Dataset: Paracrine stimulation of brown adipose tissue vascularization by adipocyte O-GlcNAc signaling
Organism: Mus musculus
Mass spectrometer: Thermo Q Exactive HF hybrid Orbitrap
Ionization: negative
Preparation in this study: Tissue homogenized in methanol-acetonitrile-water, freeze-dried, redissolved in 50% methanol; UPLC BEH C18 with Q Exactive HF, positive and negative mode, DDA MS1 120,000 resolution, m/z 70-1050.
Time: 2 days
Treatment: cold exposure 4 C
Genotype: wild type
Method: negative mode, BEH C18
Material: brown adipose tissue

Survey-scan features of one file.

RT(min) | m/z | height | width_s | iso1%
7.95 | 355.2489 | 1.8e4 | 3 | -
7.96 | 354.2286 | 1.6e4 | 6 | -
7.97 | 287.2225 | 3.0e4 | 3 | -
7.97 | 506.2517 | 1.3e4 | 2 | -
7.98 | 327.2176 | 6.2e4 | 8 | -
7.98 | 506.1929 | 1.8e4 | 2 | -
7.98 | 443.1975 | 1.7e4 | 3 | -
7.98 | 395.2051 | 1.7e4 | 5 | -
7.98 | 479.1740 | 1.7e4 | 3 | -
7.98 | 291.1963 | 1.3e4 | 6 | -
7.98 | 504.2961 | 1.2e4 | 4 | -
7.99 | 309.2070 | 2.1e5 | 5 | 19
7.99 | 489.2027 | 1.5e4 | 2 | -
7.99 | 447.1340 | 1.5e4 | 4 | -
7.99 | 524.2623 | 1.2e4 | 5 | -
8.00 | 505.1330 | 1.2e4 | 6 | -
8.01 | 379.2100 | 8.6e4 | 3 | 20
8.01 | 241.0721 | 4.1e4 | 11 | 25
8.01 | 277.1807 | 3.3e4 | 4 | -
8.01 | 347.1994 | 3.3e4 | 3 | -
8.01 | 447.1974 | 3.1e4 | 3 | -
8.01 | 396.2004 | 3.0e4 | 3 | -
8.01 | 483.1513 | 2.8e4 | 9 | 24
8.01 | 374.2183 | 2.3e4 | 3 | -
8.01 | 77.8070 | 1.8e4 | 3 | -
8.01 | 369.1812 | 1.5e4 | 3 | -
8.01 | 515.1843 | 1.5e4 | 3 | -
8.03 | 284.2229 | 2.1e5 | 3 | 15
8.03 | 267.1963 | 2.7e4 | 3 | -
8.03 | 357.2474 | 1.9e4 | 6 | -
8.03 | 373.2342 | 1.6e4 | 5 | -
8.03 | 239.1651 | 1.4e4 | 3 | -
8.04 | 341.1791 | 9.8e4 | 3 | 21
8.04 | 371.1896 | 4.0e4 | 3 | 17
8.05 | 281.1214 | 1.2e4 | 13 | -
8.06 | 313.2382 | 4.0e4 | 3 | 19
8.08 | 389.2292 | 2.8e4 | 6 | 18
8.09 | 372.2391 | 1.5e5 | 4 | 20
8.09 | 243.1963 | 6.8e4 | 3 | 12
8.09 | 362.2103 | 5.4e4 | 6 | 19
8.09 | 249.1494 | 5.2e4 | 3 | -
8.09 | 328.2128 | 4.5e4 | 3 | 18
8.09 | 179.1078 | 2.8e4 | 3 | -
8.11 | 354.2285 | 1.3e5 | 3 | 18
8.11 | 344.1997 | 6.6e4 | 3 | 20
8.11 | 358.2598 | 3.9e4 | 4 | -
8.11 | 371.2186 | 3.4e4 | 3 | -
8.11 | 353.2332 | 1.6e4 | 4 | -
8.12 | 308.2229 | 6.4e4 | 4 | 17
8.13 | 283.1524 | 1.7e5 | 3 | 15
8.13 | 300.1427 | 1.1e5 | 3 | -
8.13 | 351.1400 | 4.9e4 | 3 | -
8.13 | 335.2227 | 4.6e4 | 5 | 25
8.13 | 337.1185 | 2.9e4 | 3 | -
8.13 | 354.1087 | 2.0e4 | 2 | -
8.13 | 419.1275 | 1.9e4 | 3 | -
8.14 | 323.2227 | 8.9e4 | 3 | 17
8.14 | 194.0823 | 3.1e4 | 3 | -
8.14 | 273.1235 | 2.5e4 | 3 | -
8.14 | 377.1944 | 2.2e4 | 3 | -
8.15 | 267.1963 | 4.3e4 | 4 | -
8.15 | 385.1763 | 1.3e4 | 5 | -
8.17 | 174.9561 | 2.1e5 | 46 | -
8.17 | 209.1183 | 7.7e4 | 6 | 11
8.17 | 171.1028 | 7.4e4 | 7 | 11
8.17 | 395.2050 | 6.9e4 | 6 | 19
8.17 | 291.1963 | 5.7e4 | 6 | 21
8.17 | 335.1499 | 4.5e4 | 4 | 19
8.17 | 363.1943 | 3.4e4 | 3 | -
8.17 | 463.1921 | 3.1e4 | 5 | 22
8.17 | 137.0973 | 2.9e4 | 3 | -
8.17 | 283.1912 | 2.1e4 | 6 | -
8.17 | 412.1953 | 1.9e4 | 5 | -
8.17 | 476.1925 | 1.8e4 | 2 | -
8.17 | 431.1710 | 1.8e4 | 3 | -
8.17 | 365.1641 | 1.4e4 | 4 | -
8.17 | 365.1914 | 1.3e4 | 3 | -
8.17 | 167.1078 | 1.2e4 | 5 | -
8.17 | 356.2442 | 9.5e4 | 6 | -
8.17 | 353.1792 | 7.7e4 | 2 | 17
8.17 | 346.2154 | 6.4e4 | 3 | 16
8.17 | 249.1528 | 3.9e4 | 4 | -
8.17 | 373.2344 | 2.3e4 | 6 | -
8.17 | 343.2125 | 2.1e4 | 2 | -
8.17 | 223.1339 | 1.9e4 | 4 | -
8.17 | 254.9167 | 1.7e4 | 79 | -
8.17 | 390.2398 | 1.6e4 | 2 | -
8.17 | 236.1053 | 1.6e4 | 5 | -
8.17 | 197.1183 | 1.6e4 | 5 | -
8.18 | 195.1390 | 3.0e4 | 3 | -
8.19 | 354.2285 | 1.1e5 | 3 | 16
8.19 | 344.1997 | 1.0e5 | 3 | 20
8.19 | 241.1807 | 6.0e4 | 4 | 15
8.19 | 213.1132 | 1.6e4 | 4 | -
8.21 | 307.1526 | 2.9e5 | 3 | 14
8.21 | 324.1428 | 2.1e5 | 3 | 14
8.21 | 285.2069 | 9.2e4 | 3 | 17
8.21 | 375.1400 | 6.8e4 | 3 | -
8.21 | 267.1136 | 6.1e4 | 4 | 17
8.21 | 297.1237 | 4.8e4 | 3 | -
8.21 | 371.2186 | 3.3e4 | 3 | -
8.21 | 443.1273 | 2.9e4 | 3 | -
8.21 | 343.2061 | 2.5e4 | 3 | -
8.21 | 328.2492 | 2.1e4 | 4 | -
8.21 | 287.2225 | 1.5e4 | 4 | -
8.21 | 365.1111 | 1.5e4 | 3 | -
8.21 | 299.1206 | 1.3e4 | 3 | -
8.21 | 442.2921 | 1.2e4 | 3 | -
8.22 | 227.1651 | 3.0e4 | 4 | -
8.22 | 253.1807 | 2.3e4 | 3 | -
8.23 | 431.2203 | 1.2e4 | 2 | -
8.24 | 277.1442 | 3.4e4 | 3 | -
8.24 | 395.2438 | 2.4e4 | 3 | -
8.25 | 297.2069 | 1.7e4 | 5 | -
8.25 | 307.0774 | 1.7e4 | 3 | -
8.25 | 517.3164 | 3.1e4 | 3 | -
8.27 | 519.1484 | 6.7e4 | 9 | 29
8.27 | 249.0777 | 2.9e4 | 9 | 29
8.27 | 587.1368 | 2.0e4 | 10 | -
8.27 | 424.2703 | 1.3e4 | 4 | -
8.27 | 248.0798 | 3.1e5 | 9 | 25
8.27 | 497.1668 | 1.7e5 | 9 | 26
8.27 | 381.2258 | 1.6e5 | 3 | 20
8.27 | 349.2150 | 7.5e4 | 3 | 19
8.27 | 449.2130 | 6.7e4 | 3 | 18
8.27 | 398.2159 | 5.4e4 | 3 | -
8.27 | 291.1599 | 4.2e4 | 15 | -
8.27 | 371.1969 | 3.4e4 | 3 | -
8.27 | 376.2340 | 3.2e4 | 3 | -
8.27 | 78.3110 | 3.0e4 | 3 | -
8.27 | 360.2754 | 2.6e4 | 4 | -
8.27 | 517.2000 | 2.5e4 | 3 | -
8.28 | 243.1963 | 8.8e4 | 3 | 13
8.28 | 308.2230 | 5.8e4 | 3 | 17
8.28 | 371.2186 | 2.2e4 | 3 | -
8.28 | 335.1838 | 2.0e4 | 3 | -
8.28 | 470.9933 | 1.6e4 | 3 | -
8.28 | 350.2467 | 1.4e4 | 3 | -
8.29 | 267.1963 | 2.8e5 | 3 | 16
8.29 | 257.1756 | 1.2e4 | 4 | -
8.30 | 443.1134 | 4.2e4 | 3 | 33
8.30 | 460.1035 | 3.2e4 | 3 | 30
8.30 | 433.0846 | 3.0e4 | 3 | 27
8.31 | 277.1443 | 1.2e5 | 3 | 16
8.31 | 362.1220 | 1.8e4 | 2 | -
8.32 | 345.1320 | 1.4e4 | 2 | -
8.32 | 442.2921 | 1.2e4 | 3 | -
8.33 | 293.2120 | 3.0e4 | 3 | -
8.33 | 351.2176 | 1.8e4 | 3 | -
8.33 | 367.1914 | 1.4e4 | 2 | -
8.33 | 428.3017 | 1.2e4 | 11 | -
8.34 | 319.1913 | 6.8e4 | 6 | 21
8.34 | 558.2842 | 1.8e4 | 4 | 33
8.34 | 445.2916 | 1.5e4 | 3 | -
8.35 | 309.1528 | 3.8e4 | 3 | 15
8.35 | 335.2228 | 2.1e4 | 4 | -
8.35 | 448.3065 | 1.7e4 | 2 | -
8.35 | 274.1843 | 1.6e4 | 2 | -
8.35 | 385.2054 | 1.5e4 | 3 | -
8.35 | 355.1947 | 1.6e5 | 3 | 21
8.35 | 289.0867 | 5.7e4 | 4 | 18
8.35 | 291.1963 | 3.6e4 | 4 | 16
8.35 | 325.2383 | 1.3e4 | 9 | -
8.35 | 423.1822 | 1.3e4 | 4 | -
8.36 | 279.1964 | 3.0e5 | 3 | 15
8.36 | 338.1584 | 1.3e5 | 3 | 15
8.36 | 347.1839 | 2.6e4 | 3 | -
8.36 | 389.1556 | 2.2e4 | 3 | -
8.36 | 311.1394 | 2.1e4 | 3 | -
8.37 | 249.1494 | 1.3e5 | 3 | 15
8.37 | 321.1682 | 9.4e4 | 3 | 17
8.37 | 358.2598 | 4.4e4 | 18 | -
8.37 | 499.2840 | 2.5e4 | 3 | -
8.37 | 375.0210 | 1.7e4 | 4 | -
8.37 | 374.2548 | 1.7e4 | 3 | -
8.37 | 334.1271 | 1.4e4 | 2 | -
8.37 | 398.2156 | 1.2e4 | 2 | -
8.38 | 381.2258 | 4.6e4 | 3 | -
8.38 | 459.2022 | 4.1e4 | 3 | 26
8.38 | 449.1734 | 3.3e4 | 3 | 22
8.38 | 208.0978 | 2.9e4 | 3 | -
8.38 | 349.2151 | 2.7e4 | 3 | -
8.38 | 449.2130 | 2.4e4 | 3 | -
8.39 | 356.2442 | 4.6e4 | 4 | 21
8.40 | 298.1844 | 2.4e4 | 2 | -
8.40 | 177.1649 | 2.2e4 | 2 | -
8.41 | 210.9367 | 2.2e4 | 70 | -
8.41 | 385.2232 | 2.1e4 | 2 | -
8.41 | 257.2120 | 1.4e4 | 9 | -
8.41 | 431.1838 | 2.7e4 | 3 | -
8.41 | 498.2891 | 1.2e4 | 2 | -
8.42 | 308.2230 | 7.6e4 | 3 | 21
8.42 | 421.1550 | 2.1e4 | 3 | -
8.43 | 344.1997 | 1.1e5 | 3 | 19
8.43 | 378.2261 | 9.8e4 | 3 | 21
8.43 | 346.2154 | 9.3e4 | 3 | 17
8.43 | 371.2187 | 6.6e4 | 3 | -
8.43 | 354.2285 | 5.8e4 | 4 | 23
8.43 | 373.2344 | 4.2e4 | 2 | -
8.43 | 446.2132 | 2.9e4 | 3 | -
8.43 | 94.9251 | 2.9e4 | 163 | -
8.43 | 99.0064 | 2.4e4 | 68 | -
8.43 | 127.0150 | 2.0e4 | 323 | -
8.43 | 250.9290 | 1.6e4 | 66 | -
8.43 | 318.9166 | 1.6e4 | 66 | -
8.43 | 192.9706 | 1.4e4 | 48 | -
8.43 | 418.2730 | 1.2e4 | 5 | -
8.44 | 110.9758 | 2.7e5 | 4 | -
8.44 | 165.9791 | 2.2e5 | 5 | 6
8.44 | 102.9568 | 1.8e5 | 102 | -
8.44 | 219.9840 | 1.7e5 | 4 | 8
8.44 | 295.1372 | 1.2e5 | 3 | 18
8.44 | 180.9731 | 1.1e5 | 70 | -
8.44 | 288.9527 | 1.0e5 | 67 | -
8.44 | 220.9654 | 9.7e4 | 65 | -
8.44 | 314.2416 | 6.6e4 | 3 | -
8.44 | 104.9539 | 5.4e4 | 164 | -
8.44 | 328.9454 | 5.3e4 | 41 | -
8.44 | 260.9577 | 4.8e4 | 77 | -
8.44 | 92.9280 | 3.9e4 | 188 | -
8.44 | 395.2162 | 3.8e4 | 3 | -
8.44 | 152.9782 | 3.3e4 | 109 | -
8.44 | 348.2310 | 3.1e4 | 9 | -
8.44 | 337.2383 | 2.8e4 | 3 | -
8.44 | 368.1973 | 2.1e4 | 3 | -
8.44 | 349.2153 | 2.0e4 | 3 | -
8.44 | 300.9503 | 2.0e4 | 58 | -
8.44 | 115.0208 | 1.8e4 | 5 | -
8.44 | 232.9865 | 1.8e4 | 69 | -
8.44 | 362.2102 | 1.7e4 | 7 | -
8.44 | 215.0328 | 1.7e4 | 4 | -
8.44 | 138.9877 | 1.4e4 | 4 | -
8.44 | 411.1579 | 1.4e4 | 4 | -
8.44 | 449.2130 | 1.4e4 | 2 | -
8.44 | 368.9379 | 1.4e4 | 17 | -
8.44 | 153.0033 | 1.3e4 | 4 | -
8.44 | 180.0337 | 1.3e4 | 6 | -
8.44 | 232.9629 | 1.2e4 | 10 | -
8.45 | 265.1806 | 1.3e5 | 3 | -
8.45 | 331.1526 | 6.2e4 | 3 | 13
8.45 | 396.9328 | 2.4e4 | 37 | -
8.45 | 321.1237 | 1.5e4 | 3 | -
8.45 | 463.1096 | 1.4e4 | 3 | -
8.45 | 439.3537 | 1.3e4 | 3 | -
8.45 | 300.9739 | 1.2e4 | 65 | -
8.47 | 348.1428 | 1.3e5 | 3 | 19
8.48 | 361.2383 | 1.9e5 | 3 | 21
8.48 | 337.1995 | 2.4e4 | 4 | -
8.48 | 459.2021 | 2.3e4 | 4 | -
8.48 | 115.9966 | 1.7e4 | 61 | -
8.48 | 433.0266 | 1.3e4 | 3 | -
8.48 | 159.9864 | 1.2e4 | 48 | -
8.49 | 305.1756 | 2.8e4 | 7 | -
8.49 | 405.1871 | 1.2e4 | 3 | -
8.50 | 240.9286 | 1.5e4 | 36 | -
8.51 | 309.1682 | 7.0e4 | 3 | -
8.51 | 326.1584 | 6.6e4 | 3 | 13
8.51 | 255.1964 | 2.7e4 | 7 | -
8.51 | 377.1557 | 1.8e4 | 3 | -
8.51 | 299.1394 | 1.2e4 | 3 | -
8.51 | 414.8988 | 1.2e4 | 61 | -
8.52 | 256.1916 | 2.0e4 | 3 | -
8.52 | 305.9430 | 1.9e4 | 127 | -
8.53 | 360.2755 | 2.1e5 | 3 | 20
8.53 | 350.2467 | 1.0e5 | 3 | 16
8.53 | 307.1913 | 4.1e4 | 8 | 24
8.53 | 377.2656 | 3.6e4 | 3 | -
8.53 | 255.0876 | 1.9e4 | 11 | 27
8.53 | 320.1900 | 1.9e4 | 4 | -
8.53 | 424.2468 | 1.9e4 | 3 | -
8.54 | 313.0783 | 4.3e4 | 3 | -
8.54 | 294.9531 | 1.9e4 | 194 | -
8.54 | 91.0220 | 1.4e4 | 2 | -
8.54 | 287.0710 | 1.2e4 | 3 | -
8.55 | 362.9404 | 1.5e4 | 39 | -
8.56 | 315.2540 | 5.8e4 | 5 | 20
8.56 | 277.1807 | 2.7e4 | 4 | -
8.56 | 243.1963 | 1.7e5 | 3 | 15
8.56 | 283.1371 | 1.6e5 | 3 | 15
8.56 | 229.1807 | 3.8e4 | 3 | -
8.56 | 351.1247 | 1.8e4 | 3 | -
8.56 | 311.1837 | 1.4e4 | 2 | -
8.56 | 373.9305 | 1.4e4 | 72 | -
8.58 | 309.2069 | 5.5e4 | 4 | 17
8.58 | 336.2310 | 2.2e4 | 4 | -
8.58 | 314.2336 | 1.9e4 | 3 | -
8.58 | 299.2226 | 1.4e4 | 4 | -
8.58 | 146.9831 | 1.2e4 | 57 | -
8.59 | 270.2072 | 7.4e4 | 5 | 17
8.59 | 459.2021 | 7.2e4 | 3 | 23
8.59 | 291.1963 | 4.6e4 | 7 | 19
8.59 | 361.1996 | 3.1e4 | 4 | -
8.59 | 285.2068 | 2.6e4 | 5 | -
8.59 | 429.1868 | 1.3e4 | 4 | -
8.59 | 281.2119 | 5.7e4 | 3 | 17
8.59 | 449.1734 | 5.4e4 | 3 | 27
8.59 | 197.9632 | 3.2e4 | 73 | -
8.59 | 635.2853 | 2.0e4 | 4 | -
8.59 | 265.9503 | 1.6e4 | 24 | -
8.59 | 401.1921 | 1.5e4 | 2 | -
8.60 | 296.2310 | 1.5e5 | 3 | -
8.60 | 363.2152 | 5.4e4 | 3 | -
8.60 | 333.2046 | 4.3e4 | 3 | -
8.60 | 335.2227 | 4.1e4 | 4 | -
8.60 | 306.9189 | 3.1e4 | 38 | -
8.60 | 308.2229 | 3.0e4 | 4 | -
8.60 | 483.3111 | 2.7e4 | 3 | -
8.60 | 431.2025 | 2.5e4 | 3 | -
8.60 | 354.2286 | 1.8e4 | 4 | -
8.62 | 529.3162 | 3.6e4 | 3 | -
8.62 | 344.1997 | 1.4e4 | 3 | -
8.62 | 374.2548 | 1.3e4 | 4 | -
8.62 | 399.1374 | 1.5e4 | 2 | -
8.62 | 313.1821 | 1.4e4 | 5 | -
8.64 | 326.1584 | 2.9e5 | 3 | 12
8.64 | 377.1557 | 9.3e4 | 3 | 15
8.64 | 299.1393 | 6.3e4 | 3 | -
8.64 | 445.1429 | 4.3e4 | 2 | -
8.64 | 360.2562 | 1.9e4 | 3 | -
8.64 | 301.1363 | 1.8e4 | 2 | -
8.64 | 367.1269 | 1.8e4 | 2 | -
8.64 | 513.1299 | 1.5e4 | 2 | -
8.64 | 338.2336 | 1.4e4 | 3 | -
8.64 | 360.2310 | 1.4e4 | 3 | -
8.64 | 306.2204 | 1.3e4 | 3 | -
8.64 | 353.1945 | 1.3e4 | 2 | -
8.64 | 435.1141 | 1.3e4 | 2 | -
8.65 | 177.1649 | 4.1e4 | 3 | -
8.65 | 221.1546 | 4.0e4 | 3 | -
8.65 | 580.3257 | 2.1e4 | 4 | -
8.65 | 350.2278 | 1.5e4 | 5 | -
8.65 | 346.2154 | 2.9e4 | 4 | -
8.66 | 247.1701 | 8.3e4 | 3 | 15
8.66 | 356.2442 | 4.7e4 | 4 | 21
8.66 | 508.2675 | 1.3e4 | 3 | -
8.67 | 358.2598 | 8.0e4 | 4 | 16
8.67 | 278.9239 | 3.4e4 | 90 | -
8.67 | 348.2311 | 3.4e4 | 4 | -
8.67 | 424.9277 | 2.6e4 | 33 | -
8.67 | 385.2164 | 1.8e4 | 2 | -
8.67 | 492.2726 | 1.6e4 | 6 | -
8.67 | 333.9380 | 1.4e4 | 61 | -
8.68 | 360.2755 | 2.3e5 | 3 | 19
8.68 | 350.2467 | 1.2e5 | 3 | 15
8.68 | 377.2656 | 4.2e4 | 2 | -
8.68 | 340.2492 | 3.0e4 | 4 | -
8.68 | 257.2120 | 2.8e4 | 3 | -
8.68 | 387.2863 | 2.4e4 | 2 | -
8.68 | 330.2205 | 2.0e4 | 3 | -
8.68 | 339.2540 | 1.2e4 | 5 | -
8.69 | 324.2180 | 1.3e5 | 3 | 15
8.69 | 370.2234 | 5.3e4 | 3 | 24
8.69 | 360.1946 | 4.8e4 | 3 | -
8.69 | 387.2133 | 2.0e4 | 3 | -
8.69 | 362.1917 | 1.5e4 | 3 | -
8.69 | 452.9225 | 1.2e4 | 27 | -
8.70 | 174.0020 | 5.4e4 | 57 | -
8.70 | 356.9403 | 5.1e4 | 49 | -
8.70 | 238.9315 | 4.1e4 | 50 | -
8.70 | 363.2541 | 3.3e4 | 3 | -
8.70 | 346.9115 | 2.1e4 | 67 | -
8.70 | 197.1547 | 1.8e4 | 6 | -
8.72 | 170.9443 | 2.4e4 | 64 | -
8.72 | 280.9209 | 1.2e4 | 69 | -
8.73 | 501.2999 | 2.4e5 | 3 | 29
8.73 | 283.2276 | 6.7e4 | 5 | 21
8.73 | 337.2383 | 5.3e4 | 5 | 21
8.73 | 383.2414 | 4.2e4 | 3 | -
8.73 | 312.2543 | 3.9e4 | 3 | -
8.73 | 344.1998 | 1.9e4 | 3 | -
8.73 | 351.2307 | 1.8e4 | 3 | -
8.73 | 354.2286 | 1.7e4 | 3 | -
8.73 | 451.2286 | 1.7e4 | 3 | -
8.73 | 325.2384 | 1.5e4 | 10 | -
8.73 | 254.9885 | 1.4e4 | 69 | -
8.74 | 256.2280 | 2.5e5 | 3 | 13
8.74 | 373.2231 | 2.7e4 | 3 | 23
8.74 | 392.2028 | 2.6e4 | 3 | -
8.74 | 341.2057 | 2.4e4 | 4 | -
8.74 | 369.2645 | 1.4e4 | 4 | -
8.74 | 363.1943 | 1.4e4 | 3 | -
8.75 | 385.1995 | 2.6e5 | 3 | 23
8.75 | 402.1897 | 1.2e5 | 3 | 17
8.75 | 453.1867 | 8.0e4 | 3 | -
8.75 | 353.1888 | 4.5e4 | 2 | 15
8.75 | 375.1708 | 4.1e4 | 3 | 25
8.75 | 79.3044 | 3.6e4 | 2 | -
8.75 | 521.1735 | 3.4e4 | 3 | -
8.75 | 361.2189 | 2.4e4 | 2 | -
8.75 | 327.2652 | 2.0e4 | 2 | -
8.75 | 407.2025 | 1.5e4 | 3 | -
8.76 | 309.1528 | 7.6e4 | 16 | -
8.76 | 424.2467 | 1.7e4 | 2 | -
8.77 | 294.2154 | 1.9e5 | 4 | 8
8.77 | 361.1995 | 3.3e4 | 3 | -
8.77 | 517.3166 | 1.5e4 | 2 | -
8.77 | 429.1868 | 1.2e4 | 4 | -
8.78 | 459.2020 | 3.1e4 | 5 | 27
8.78 | 405.0681 | 2.0e4 | 3 | -
8.79 | 501.1337 | 1.7e5 | 3 | 29
